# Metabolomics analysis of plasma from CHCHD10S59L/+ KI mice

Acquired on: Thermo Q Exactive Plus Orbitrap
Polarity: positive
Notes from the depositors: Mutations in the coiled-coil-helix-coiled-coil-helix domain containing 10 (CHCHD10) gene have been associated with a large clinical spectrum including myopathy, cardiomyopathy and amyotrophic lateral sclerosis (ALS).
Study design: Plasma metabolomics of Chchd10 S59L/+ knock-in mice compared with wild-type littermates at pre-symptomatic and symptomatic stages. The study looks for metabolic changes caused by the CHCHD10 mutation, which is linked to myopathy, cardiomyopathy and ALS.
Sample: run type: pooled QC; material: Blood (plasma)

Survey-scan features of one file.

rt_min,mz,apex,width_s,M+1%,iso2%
8.65,611.416,1.0e6,5,33,8
8.66,86.061,5.9e5,10,-,-
8.67,729.593,1.1e6,5,51,-
8.67,731.608,1.0e6,5,46,12
8.67,624.389,7.2e5,5,36,-
8.68,216.098,7.8e5,4,12,-
8.69,84.082,1.5e6,5,6,-
8.71,680.452,6.0e5,13,-,-
8.71,85.029,5.2e5,3,-,-
8.71,525.191,1.9e6,7,28,-
8.71,678.436,1.5e6,6,37,-
8.71,648.425,6.0e5,9,40,-
8.71,259.166,4.4e5,5,18,-
8.72,650.441,1.1e6,5,43,8
8.72,632.394,6.0e5,6,40,-
8.72,173.129,5.8e5,5,14,-
8.72,621.397,1.2e6,5,-,-
8.73,758.572,7.9e5,2,53,-
8.74,634.373,7.8e5,5,36,-
8.74,524.336,6.4e5,5,28,-
8.75,552.367,1.2e6,5,32,7
8.75,285.182,4.7e5,5,-,-
8.76,722.462,6.3e5,6,47,-
8.76,127.051,7.5e5,6,-,-
8.77,90.056,4.9e5,3,-,-
8.78,172.072,4.2e5,4,-,-
8.79,184.074,1.9e6,7,6,-
8.79,98.985,5.1e5,8,-,-
8.79,741.533,2.2e6,5,46,13
8.79,125.000,5.1e5,3,-,-
8.80,725.559,2.5e6,5,44,11
8.80,660.388,5.1e5,4,37,-
8.81,610.374,5.6e5,4,-,-
8.81,676.361,5.2e5,4,-,-
8.82,273.181,4.1e5,5,-,-
8.82,739.518,9.4e5,3,43,-
8.83,723.544,1.2e6,4,45,-
8.83,125.000,4.1e5,4,-,-
8.83,666.472,2.0e6,4,34,8
8.83,494.325,8.7e5,7,32,-
8.83,720.446,5.8e5,7,44,-
8.84,118.062,2.5e6,4,3,-
8.84,660.365,1.5e6,5,39,13
8.84,644.392,1.8e6,5,40,-
8.84,202.119,8.9e5,27,-,-
8.85,711.543,4.4e5,3,48,-
8.86,608.394,1.9e6,5,-,-
8.86,215.114,9.0e5,4,9,-
8.86,321.063,4.2e5,3,-,-
8.87,628.360,8.1e5,5,36,-
8.87,664.421,7.3e5,18,-,-
8.87,644.335,6.9e5,5,32,-
8.87,636.389,2.3e6,6,37,-
8.87,162.076,1.8e6,6,-,-
8.88,758.572,4.1e5,2,40,-
8.88,116.059,9.8e5,2,-,-
8.90,624.389,6.7e5,4,39,-
8.90,650.441,5.5e5,5,-,-
8.91,399.110,4.4e5,2,-,-
8.91,118.078,4.3e5,4,-,-
8.92,71.069,2.5e6,5,-,-
8.92,675.546,1.4e6,5,43,11
8.92,680.416,8.1e5,5,40,8
8.92,299.172,1.3e6,3,14,-
8.92,117.068,1.1e6,5,8,-
8.92,622.374,7.0e5,3,37,-
8.92,61.041,5.4e5,14,-,-
8.92,664.456,5.2e5,5,36,-
8.93,204.098,1.8e6,6,10,-
8.93,658.410,8.9e5,4,31,14
8.93,638.276,5.4e5,7,-,-
8.93,666.436,5.3e5,12,-,-
8.93,356.111,4.3e5,5,-,-
8.93,330.203,5.3e5,4,-,-
8.94,492.309,4.3e5,3,42,-
8.95,176.067,4.4e5,4,-,-
8.95,706.431,7.0e5,12,-,-
8.95,116.105,5.7e5,6,-,-
8.96,302.208,1.4e6,4,-,-
8.96,524.336,8.5e5,5,29,-
8.96,186.113,1.6e6,5,10,-
8.96,61.041,5.6e5,6,-,-
8.98,475.139,5.2e5,4,22,-
8.98,60.045,2.0e6,5,3,-
8.98,131.082,4.1e5,4,-,-
8.99,88.040,1.5e6,5,5,-
8.99,609.401,1.1e6,5,-,-
8.99,203.140,8.8e5,5,11,-
8.99,666.400,5.7e5,9,36,10
8.99,692.416,1.4e6,6,43,-
8.99,280.140,1.1e6,14,14,-
8.99,262.129,9.6e5,14,16,-
8.99,294.155,5.6e5,15,-,-
8.99,232.093,4.5e5,4,-,-
8.99,276.145,4.4e5,16,14,-
9.00,261.145,2.5e6,4,13,-
9.00,235.093,1.1e6,8,10,-
9.01,758.573,5.9e5,2,42,-
9.02,606.415,5.0e5,6,39,-
9.02,618.379,4.4e5,6,-,-
9.02,243.109,4.7e5,4,-,-
9.03,173.092,1.5e6,4,9,-
9.04,803.558,7.9e5,5,52,14
9.04,339.167,4.2e5,5,21,-
9.04,648.389,4.2e5,5,-,-
9.04,155.082,4.6e5,5,-,-
9.05,344.219,2.7e6,4,16,-
9.05,276.181,5.9e5,5,-,-
9.05,596.384,1.5e6,5,15,-
9.05,216.073,1.5e6,4,7,-
9.05,86.061,6.0e5,21,-,-
9.09,758.573,4.8e5,1,45,-
9.10,202.083,8.1e5,4,9,-
9.10,120.066,5.0e5,9,-,-
9.11,86.061,1.7e6,6,5,-
9.11,622.410,7.7e5,5,33,11
9.11,622.373,1.7e6,5,-,-
9.11,331.224,1.5e6,5,-,-
9.11,324.193,4.3e5,4,21,-
9.12,247.058,5.3e5,4,-,-
9.12,166.087,1.4e6,5,9,-
9.13,608.467,2.5e6,4,40,8
9.13,623.377,5.5e5,5,-,-
9.15,216.098,1.4e6,4,8,-
9.15,88.076,1.8e6,47,-,-
9.15,552.404,1.3e6,4,32,9
9.15,758.572,8.3e5,1,46,-
9.17,580.399,7.6e5,5,30,-
9.17,634.374,4.3e5,4,35,-
9.17,276.120,1.2e6,3,12,-
9.17,83.061,1.2e6,45,-,-
9.17,703.541,7.2e5,4,44,-
9.17,636.425,4.2e5,5,37,-
9.18,295.130,1.3e6,4,15,-
9.19,290.161,1.9e6,5,15,-
9.20,74.097,9.2e5,28,-,-
9.21,247.141,1.2e6,4,11,-
9.21,148.133,1.2e6,6,-,-
9.21,511.176,8.2e5,12,-,-
9.21,594.451,4.2e5,4,38,-
9.22,680.416,4.5e5,5,43,-
9.22,61.041,5.9e5,13,-,-
9.23,694.431,5.0e5,6,-,-
9.23,580.363,2.4e6,5,31,-
9.23,606.451,1.2e6,4,35,-
9.24,550.388,2.0e6,5,28,6
9.24,84.082,4.8e5,5,-,-
9.25,570.350,6.9e5,6,15,-
9.25,508.377,6.5e5,4,33,-
9.27,144.102,3.1e6,5,8,-
9.27,538.388,1.5e6,5,33,-
9.29,580.435,3.0e6,3,34,6
9.29,104.071,6.0e5,6,-,-
9.29,204.044,5.0e5,4,-,-
9.29,175.072,1.6e6,3,6,-
9.31,84.045,2.3e6,5,5,-
9.31,344.230,1.8e6,4,15,13
9.31,102.056,1.7e6,5,-,-
9.31,748.478,6.6e5,3,43,9
9.32,624.426,9.0e5,4,40,10
9.32,151.116,4.2e5,25,-,-
9.32,548.373,1.0e6,4,37,-
9.32,434.303,1.0e6,4,25,-
9.32,311.125,6.4e5,4,23,-
9.33,166.087,8.4e5,10,12,-
9.34,125.000,6.8e5,2,-,-
9.34,61.041,5.5e5,6,-,-
9.34,582.297,5.4e5,4,37,-
9.35,168.066,1.5e6,6,-,-
9.36,98.985,1.8e6,5,-,-
9.36,125.000,8.5e5,4,-,-
9.36,506.361,8.3e5,4,36,-
9.36,173.021,8.3e5,4,-,-
9.36,74.097,7.3e5,3,-,-
9.36,61.041,4.8e5,1,-,-
9.37,122.097,1.4e6,91,-,-
9.37,88.076,1.4e6,2,-,-
9.37,83.061,1.2e6,6,-,-
9.38,632.394,6.1e5,4,41,-
9.38,578.419,2.5e6,4,35,-
9.38,608.394,1.7e6,3,36,9
9.38,330.203,5.1e5,5,-,-
9.38,76.040,1.9e6,4,-,-
9.38,398.139,7.1e5,3,19,-
9.38,566.419,6.1e5,3,33,-
9.39,72.082,8.2e5,2,-,-
9.39,203.103,4.8e5,15,-,-
9.40,652.384,1.8e6,4,37,8
9.40,666.400,1.2e6,5,33,-
9.40,618.378,1.3e6,4,38,-
9.40,86.061,5.6e5,8,-,-
9.41,162.113,4.0e5,4,-,-
9.42,72.082,6.9e5,5,-,-
9.42,152.071,8.1e5,5,14,-
9.42,560.313,1.9e6,4,33,6
9.43,542.325,1.8e6,4,29,-
9.43,638.276,1.7e6,8,35,-
9.43,74.097,8.6e5,2,-,-
9.45,88.076,1.6e6,17,-,-
9.45,59.073,6.6e5,2,-,-
